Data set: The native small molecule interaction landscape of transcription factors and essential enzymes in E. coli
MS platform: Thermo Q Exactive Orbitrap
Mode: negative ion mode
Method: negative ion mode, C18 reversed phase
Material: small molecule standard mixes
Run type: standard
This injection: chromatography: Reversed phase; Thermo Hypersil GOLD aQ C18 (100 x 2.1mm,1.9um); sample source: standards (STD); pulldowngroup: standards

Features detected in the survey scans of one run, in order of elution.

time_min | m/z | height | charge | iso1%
0.10 | 372.855 | 3.7e3 | - | -
0.17 | 316.877 | 5.1e3 | - | -
0.17 | 496.786 | 3.6e3 | - | -
0.19 | 178.951 | 4.8e3 | - | -
0.19 | 394.843 | 4.3e3 | - | -
0.19 | 464.794 | 4.2e3 | - | -
0.21 | 252.945 | 5.1e3 | - | -
0.21 | 307.916 | 4.6e3 | - | -
0.21 | 240.953 | 4.0e3 | - | -
0.21 | 240.916 | 3.8e3 | - | -
0.21 | 209.027 | 3.7e3 | - | -
0.21 | 408.858 | 3.3e3 | - | -
0.21 | 426.022 | 3.3e3 | - | -
0.23 | 182.963 | 2.0e4 | - | -
0.23 | 458.806 | 5.2e3 | - | -
0.23 | 162.954 | 4.8e3 | - | -
0.23 | 370.858 | 4.7e3 | - | -
0.23 | 360.889 | 4.6e3 | - | -
0.23 | 292.893 | 4.0e3 | - | -
0.23 | 462.815 | 3.7e3 | - | -
0.23 | 390.866 | 3.7e3 | - | -
0.23 | 384.840 | 3.6e3 | - | -
0.23 | 376.919 | 3.6e3 | - | -
0.24 | 366.897 | 5.3e3 | - | -
0.24 | 444.823 | 5.1e3 | - | -
0.24 | 424.868 | 4.8e3 | - | -
0.24 | 408.838 | 4.2e3 | - | -
0.24 | 340.885 | 4.0e3 | - | -
0.26 | 460.836 | 5.4e3 | - | -
0.26 | 286.925 | 4.9e3 | - | -
0.26 | 225.942 | 4.7e3 | - | -
0.26 | 267.952 | 3.6e3 | - | -
0.26 | 279.920 | 3.5e3 | - | -
0.26 | 430.845 | 3.5e3 | - | -
0.28 | 452.829 | 3.2e3 | - | -
0.30 | 264.940 | 5.7e3 | - | -
0.30 | 446.821 | 4.7e3 | - | -
0.30 | 380.895 | 4.4e3 | - | -
0.30 | 372.874 | 3.9e3 | - | -
0.30 | 274.896 | 3.9e3 | - | -
